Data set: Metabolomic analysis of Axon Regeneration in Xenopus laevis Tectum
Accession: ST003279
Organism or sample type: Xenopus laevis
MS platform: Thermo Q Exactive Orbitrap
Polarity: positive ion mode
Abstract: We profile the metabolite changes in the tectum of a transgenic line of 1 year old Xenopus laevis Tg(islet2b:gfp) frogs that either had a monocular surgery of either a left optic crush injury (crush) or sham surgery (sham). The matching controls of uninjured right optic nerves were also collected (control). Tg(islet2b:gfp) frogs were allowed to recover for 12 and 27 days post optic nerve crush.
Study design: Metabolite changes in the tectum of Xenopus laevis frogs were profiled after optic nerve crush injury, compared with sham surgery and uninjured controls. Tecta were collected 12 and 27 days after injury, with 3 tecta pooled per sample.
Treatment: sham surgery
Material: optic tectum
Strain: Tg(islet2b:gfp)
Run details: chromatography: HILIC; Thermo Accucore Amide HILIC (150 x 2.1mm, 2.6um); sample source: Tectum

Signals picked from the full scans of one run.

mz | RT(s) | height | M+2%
83.061 | 40 | 5.2e7 | -
81.045 | 41 | 9.2e6 | -
205.079 | 42 | 3.4e6 | -
167.154 | 44 | 9.0e5 | -
83.061 | 46 | 5.6e7 | -
104.107 | 46 | 7.6e6 | -
86.097 | 46 | 3.6e6 | -
88.112 | 46 | 9.1e5 | -
69.045 | 46 | 5.2e5 | -
284.330 | 47 | 2.6e7 | -
146.117 | 47 | 1.2e6 | -
708.509 | 47 | 1.1e6 | 11
133.076 | 51 | 4.0e6 | -
83.061 | 53 | 5.7e7 | -
205.079 | 54 | 2.2e7 | -
205.079 | 57 | 2.7e7 | -
133.076 | 57 | 7.3e6 | -
83.061 | 59 | 5.9e7 | -
432.237 | 63 | 7.4e6 | 3
393.285 | 63 | 3.8e6 | -
680.478 | 63 | 1.9e6 | -
482.404 | 63 | 8.8e5 | -
468.388 | 63 | 5.7e5 | -
547.278 | 63 | 5.6e5 | -
526.430 | 63 | 5.4e5 | -
867.523 | 63 | 5.2e5 | -
498.398 | 63 | 4.6e5 | -
284.330 | 64 | 2.6e7 | -
133.076 | 64 | 1.4e7 | 1
104.107 | 64 | 5.7e6 | -
86.097 | 64 | 2.6e6 | -
399.249 | 64 | 1.6e6 | -
438.377 | 64 | 1.0e6 | -
394.351 | 64 | 1.0e6 | -
88.112 | 64 | 7.7e5 | -
146.117 | 64 | 7.4e5 | -
410.346 | 64 | 7.3e5 | -
772.591 | 64 | 6.1e5 | -
380.336 | 64 | 4.9e5 | -
166.086 | 64 | 4.7e5 | -
512.414 | 64 | 4.6e5 | -
352.305 | 64 | 4.4e5 | -
83.061 | 66 | 7.8e7 | -
460.268 | 66 | 2.5e6 | 5
179.063 | 66 | 1.7e6 | 4
774.607 | 66 | 1.4e6 | 12
415.210 | 66 | 9.1e5 | -
454.372 | 66 | 6.7e5 | -
366.320 | 66 | 6.0e5 | -
746.575 | 66 | 5.5e5 | 12
205.079 | 67 | 3.3e7 | 4
133.076 | 67 | 1.8e7 | -
95.061 | 67 | 1.1e7 | -
430.242 | 67 | 1.8e6 | -
299.120 | 67 | 1.4e6 | -
268.211 | 67 | 1.1e6 | -
421.316 | 67 | 1.0e6 | -
231.127 | 67 | 9.9e5 | -
394.288 | 67 | 8.9e5 | -
219.094 | 67 | 7.6e5 | -
224.185 | 67 | 7.1e5 | -
424.362 | 67 | 7.0e5 | -
396.331 | 67 | 5.8e5 | -
440.357 | 67 | 5.7e5 | -
483.164 | 67 | 5.2e5 | -
83.061 | 68 | 7.3e7 | -
198.097 | 69 | 7.3e6 | -
81.045 | 70 | 1.3e7 | -
279.136 | 70 | 4.7e5 | -
83.061 | 71 | 7.3e7 | -
233.174 | 72 | 1.9e6 | -
171.149 | 72 | 7.5e5 | -
83.061 | 73 | 7.6e7 | -
95.061 | 74 | 1.0e7 | -
123.079 | 75 | 4.4e6 | -
81.045 | 77 | 1.3e7 | -
83.061 | 78 | 7.4e7 | -
195.122 | 78 | 2.6e6 | -
180.058 | 78 | 1.5e6 | 4
123.055 | 78 | 1.3e6 | -
173.107 | 78 | 1.1e6 | -
81.045 | 79 | 1.2e7 | -
239.148 | 79 | 2.9e6 | -
256.175 | 80 | 8.9e6 | 1
284.206 | 80 | 1.4e6 | -
261.130 | 80 | 1.4e6 | -
146.117 | 80 | 1.0e6 | -
305.156 | 80 | 6.8e5 | -
283.174 | 80 | 5.0e5 | -
277.104 | 80 | 4.7e5 | -
217.104 | 80 | 4.6e5 | -
212.149 | 81 | 2.2e6 | -
95.061 | 82 | 1.1e7 | -
300.201 | 82 | 6.6e6 | 1
104.107 | 82 | 3.4e6 | -
468.440 | 82 | 6.3e5 | -
84.058 | 82 | 5.9e5 | -
328.232 | 82 | 4.7e5 | -
83.061 | 83 | 7.8e7 | -
86.097 | 83 | 2.1e6 | -
88.112 | 83 | 5.7e5 | -
83.061 | 85 | 7.0e7 | -
74.097 | 88 | 5.4e6 | -
123.079 | 88 | 4.4e6 | -
83.061 | 90 | 7.2e7 | -
114.091 | 90 | 5.9e5 | -
83.061 | 91 | 6.8e7 | -
123.079 | 92 | 4.6e6 | -
95.061 | 93 | 1.1e7 | -
440.408 | 95 | 1.0e6 | -
344.227 | 96 | 2.8e6 | -
388.253 | 96 | 1.7e6 | -
432.279 | 96 | 1.2e6 | -
83.061 | 98 | 7.7e7 | -
95.061 | 99 | 1.2e7 | -
205.079 | 100 | 6.7e6 | -
74.097 | 102 | 7.7e6 | -
104.107 | 102 | 4.3e6 | -
86.097 | 102 | 2.0e6 | -
476.305 | 102 | 8.4e5 | -
240.180 | 102 | 7.4e5 | -
208.117 | 102 | 6.1e5 | -
88.112 | 102 | 5.3e5 | -
279.092 | 103 | 5.7e6 | -
520.331 | 103 | 5.0e5 | -
83.061 | 104 | 7.4e7 | -
81.045 | 104 | 1.3e7 | -
82.053 | 104 | 4.9e6 | -
167.154 | 105 | 6.5e5 | -
83.061 | 106 | 7.2e7 | -
81.045 | 106 | 1.3e7 | -
123.079 | 106 | 4.8e6 | -
83.061 | 109 | 6.4e7 | -
95.061 | 112 | 9.9e6 | -
95.061 | 114 | 1.1e7 | -
74.097 | 115 | 8.8e6 | -
86.097 | 117 | 3.0e6 | -
136.061 | 117 | 2.0e6 | -
95.061 | 118 | 1.1e7 | -
83.061 | 119 | 7.8e7 | -
136.061 | 120 | 5.8e6 | -
95.061 | 122 | 1.1e7 | -
136.061 | 123 | 1.2e7 | -
324.150 | 123 | 1.3e6 | -
74.097 | 124 | 1.2e7 | -
136.061 | 124 | 1.2e7 | -
88.112 | 124 | 1.3e6 | -
69.045 | 124 | 9.3e5 | -
83.061 | 129 | 7.4e7 | -
136.061 | 129 | 2.2e7 | -
136.061 | 131 | 2.6e7 | -
104.107 | 131 | 4.5e6 | -
177.088 | 131 | 1.3e6 | -
83.061 | 134 | 7.7e7 | -
284.330 | 134 | 3.5e7 | -
95.061 | 134 | 1.2e7 | -
146.117 | 134 | 1.4e6 | -
318.291 | 134 | 1.0e6 | -
69.045 | 134 | 7.7e5 | -
132.102 | 134 | 6.2e5 | -
299.313 | 134 | 5.1e5 | -
86.097 | 135 | 4.4e6 | -
102.091 | 135 | 1.9e6 | -
88.112 | 135 | 1.3e6 | -
118.086 | 138 | 9.0e5 | -
123.079 | 139 | 5.0e6 | -
74.097 | 140 | 1.1e7 | -
167.154 | 140 | 2.1e6 | -
144.982 | 140 | 6.3e5 | -
139.123 | 140 | 4.6e5 | -
333.333 | 141 | 2.1e6 | -
125.107 | 141 | 1.2e6 | -
352.181 | 141 | 5.5e5 | -
83.061 | 142 | 8.5e7 | -
316.211 | 142 | 5.0e6 | -
360.361 | 142 | 2.6e6 | -
95.061 | 143 | 1.1e7 | -
83.061 | 144 | 7.9e7 | -
95.061 | 144 | 1.1e7 | -
82.053 | 145 | 4.5e6 | -
95.061 | 147 | 1.2e7 | -
81.045 | 148 | 1.3e7 | 1
137.045 | 148 | 3.0e6 | -
82.053 | 149 | 5.1e6 | -
123.079 | 149 | 4.8e6 | -
222.169 | 149 | 5.5e5 | -
154.072 | 150 | 1.2e6 | -
83.061 | 152 | 8.0e7 | -
284.330 | 152 | 3.0e7 | 3
316.211 | 153 | 7.6e6 | -
86.097 | 153 | 2.6e6 | -
836.519 | 153 | 2.6e6 | -
198.097 | 153 | 1.1e6 | -
272.257 | 153 | 8.5e5 | -
88.112 | 153 | 7.4e5 | -
332.330 | 155 | 8.8e6 | -
337.239 | 155 | 8.0e6 | 1
256.299 | 155 | 3.6e6 | -
304.299 | 155 | 3.5e6 | 2
298.309 | 155 | 2.5e6 | -
300.325 | 155 | 1.6e6 | -
368.424 | 155 | 1.5e6 | -
146.117 | 155 | 1.4e6 | -
298.346 | 155 | 8.4e5 | -
346.309 | 155 | 7.9e5 | -
272.099 | 155 | 7.7e5 | -
228.268 | 155 | 7.6e5 | -
340.392 | 155 | 6.3e5 | -
312.361 | 155 | 6.2e5 | -
137.045 | 156 | 2.9e7 | -
83.061 | 157 | 8.2e7 | -
81.045 | 157 | 1.3e7 | -
96.064 | 157 | 7.2e5 | -
83.061 | 159 | 7.9e7 | -
82.053 | 159 | 5.1e6 | -
154.072 | 160 | 4.3e6 | -
182.103 | 160 | 3.3e6 | -
774.541 | 160 | 1.7e6 | -
282.190 | 160 | 1.2e6 | -
838.535 | 160 | 5.2e5 | 14
812.520 | 160 | 4.9e5 | 24
83.061 | 163 | 7.3e7 | -
284.330 | 163 | 2.5e7 | -
83.061 | 164 | 7.7e7 | -
554.286 | 164 | 7.6e5 | -
273.083 | 164 | 6.9e5 | -
137.045 | 167 | 5.0e7 | -
95.061 | 167 | 1.1e7 | -
154.072 | 167 | 5.6e6 | -
178.072 | 167 | 4.7e6 | -
138.049 | 167 | 2.7e6 | -
83.061 | 168 | 8.1e7 | -
750.541 | 168 | 1.2e6 | -
748.525 | 168 | 8.0e5 | -
776.558 | 168 | 5.8e5 | -
138.042 | 169 | 6.7e5 | -
83.061 | 173 | 8.0e7 | -
137.045 | 174 | 4.7e7 | -
154.072 | 174 | 5.2e6 | -
792.551 | 174 | 2.2e6 | -
765.523 | 174 | 1.0e6 | -
790.536 | 174 | 8.8e5 | -
123.079 | 175 | 4.7e6 | -
95.061 | 176 | 1.1e7 | -
83.061 | 178 | 7.7e7 | -
766.537 | 178 | 9.8e5 | -
288.289 | 178 | 7.2e5 | -
738.504 | 178 | 4.4e5 | -
74.097 | 181 | 4.9e6 | -
123.079 | 181 | 4.4e6 | -
284.330 | 182 | 3.2e7 | -
114.066 | 182 | 3.8e6 | -
130.159 | 182 | 3.0e6 | -
764.520 | 182 | 1.9e6 | -
793.555 | 182 | 1.2e6 | -
768.552 | 182 | 1.0e6 | 13
146.117 | 182 | 7.3e5 | -
228.231 | 182 | 6.6e5 | -
124.087 | 182 | 6.2e5 | -
271.273 | 182 | 5.9e5 | -
530.286 | 182 | 5.6e5 | -
299.305 | 182 | 5.3e5 | -
700.525 | 182 | 5.2e5 | -
314.304 | 182 | 4.5e5 | -
83.061 | 183 | 7.4e7 | -
348.209 | 183 | 1.1e6 | -
728.557 | 183 | 6.9e5 | -
767.539 | 183 | 5.3e5 | -
137.045 | 184 | 3.0e7 | -
81.045 | 184 | 1.2e7 | -
95.061 | 184 | 9.7e6 | -
123.079 | 186 | 4.4e6 | -
81.045 | 187 | 1.3e7 | -
95.061 | 187 | 1.1e7 | -
167.154 | 188 | 4.6e5 | -
74.097 | 189 | 6.1e6 | -
86.097 | 189 | 1.3e6 | -
83.061 | 191 | 8.5e7 | -
284.330 | 191 | 3.2e7 | -
123.079 | 191 | 4.4e6 | -
114.066 | 191 | 2.9e6 | -
272.185 | 191 | 1.3e6 | -
878.566 | 191 | 9.5e5 | -
854.567 | 191 | 8.0e5 | -
154.072 | 193 | 1.1e6 | -
84.508 | 193 | 4.9e5 | -
832.582 | 194 | 2.7e6 | -
804.551 | 194 | 1.7e6 | -
818.603 | 194 | 7.2e5 | -
793.591 | 194 | 4.4e5 | -
123.079 | 195 | 4.2e6 | -
83.061 | 196 | 8.4e7 | -
81.394 | 196 | 8.2e5 | -
778.535 | 197 | 7.1e5 | -
806.567 | 198 | 1.4e7 | 18
782.567 | 198 | 5.5e6 | 9
758.567 | 198 | 5.5e6 | -
780.551 | 198 | 5.0e6 | -
730.535 | 198 | 2.3e6 | -
834.599 | 198 | 2.1e6 | 16
786.598 | 198 | 2.1e6 | -
734.556 | 198 | 1.5e6 | -
810.599 | 198 | 1.2e6 | 17
805.554 | 198 | 9.3e5 | -
792.588 | 198 | 7.8e5 | -
89.617 | 198 | 6.9e5 | -
794.604 | 198 | 5.8e5 | 15
772.619 | 198 | 5.7e5 | -
756.551 | 198 | 5.0e5 | -
819.606 | 198 | 4.5e5 | -
167.154 | 201 | 6.4e5 | -
95.061 | 202 | 9.9e6 | -
84.058 | 202 | 6.2e5 | -
83.061 | 203 | 8.6e7 | -
760.582 | 206 | 2.5e7 | 12
732.551 | 206 | 2.4e7 | 10
284.330 | 206 | 7.8e6 | -
746.603 | 206 | 3.9e6 | 11
759.570 | 206 | 2.6e6 | -
84.508 | 206 | 1.3e6 | -
718.572 | 206 | 1.3e6 | 9
81.394 | 206 | 1.2e6 | -
706.536 | 206 | 1.2e6 | 11
744.587 | 206 | 1.1e6 | -
788.615 | 206 | 8.7e5 | 16
704.520 | 206 | 7.2e5 | -
84.620 | 206 | 5.7e5 | -
746.567 | 206 | 5.3e5 | -
81.505 | 206 | 5.3e5 | -
784.582 | 206 | 4.6e5 | -
716.556 | 206 | 4.5e5 | -
81.045 | 208 | 1.2e7 | -
123.079 | 209 | 3.9e6 | -
81.045 | 212 | 1.2e7 | -
83.059 | 212 | 6.6e5 | -
100.112 | 214 | 1.1e7 | -
284.330 | 214 | 1.0e7 | -
137.045 | 214 | 4.9e6 | -
248.221 | 214 | 1.5e6 | -
650.437 | 214 | 5.2e5 | -
74.097 | 218 | 6.6e6 | -
167.154 | 218 | 5.5e5 | -
81.045 | 219 | 1.2e7 | -
95.061 | 219 | 1.0e7 | -
526.291 | 219 | 5.8e6 | 5
123.079 | 219 | 4.1e6 | -
503.294 | 219 | 5.2e5 | -
83.061 | 220 | 8.2e7 | -
330.318 | 220 | 4.9e5 | -
100.112 | 223 | 1.6e7 | -
81.045 | 223 | 1.2e7 | -
502.291 | 223 | 2.0e6 | -
301.284 | 224 | 5.3e6 | -
329.315 | 224 | 2.7e6 | -
141.138 | 224 | 2.2e6 | -
500.275 | 224 | 9.8e5 | 5
880.509 | 224 | 7.2e5 | 28
95.061 | 225 | 9.4e6 | -
113.107 | 226 | 1.2e6 | -
568.338 | 227 | 4.7e6 | -
101.116 | 227 | 9.9e5 | -
836.540 | 227 | 4.6e5 | -
81.045 | 228 | 1.3e7 | -
74.097 | 229 | 8.7e6 | -
123.079 | 229 | 4.0e6 | -
83.061 | 230 | 7.2e7 | -
100.112 | 230 | 1.6e7 | -
81.045 | 230 | 1.2e7 | -
544.338 | 230 | 2.2e6 | -
83.061 | 232 | 7.8e7 | -
95.061 | 232 | 1.1e7 | -
522.354 | 233 | 9.3e6 | 4
496.338 | 233 | 7.0e6 | 4
494.322 | 233 | 7.0e6 | 4
569.341 | 233 | 1.6e6 | -
542.322 | 233 | 1.5e6 | -
146.117 | 233 | 1.3e6 | -
520.338 | 233 | 5.5e5 | -
202.179 | 234 | 4.9e6 | -
118.123 | 234 | 4.5e6 | -
113.107 | 234 | 3.5e6 | -
81.045 | 235 | 1.3e7 | -
74.097 | 235 | 9.9e6 | -
97.040 | 235 | 2.7e6 | -
83.061 | 236 | 8.0e7 | -
95.061 | 237 | 1.0e7 | -
102.128 | 237 | 4.6e6 | -
158.153 | 239 | 2.5e6 | -
83.061 | 240 | 7.1e7 | -
113.107 | 242 | 5.6e6 | -
205.079 | 242 | 8.8e5 | -
83.061 | 245 | 7.8e7 | -
202.179 | 245 | 1.6e7 | 1
81.045 | 245 | 1.2e7 | -
74.097 | 245 | 9.9e6 | -
102.091 | 246 | 2.5e6 | -
284.330 | 247 | 9.8e6 | -
113.107 | 247 | 7.6e6 | -
111.092 | 247 | 1.7e6 | -
246.206 | 247 | 1.6e6 | -
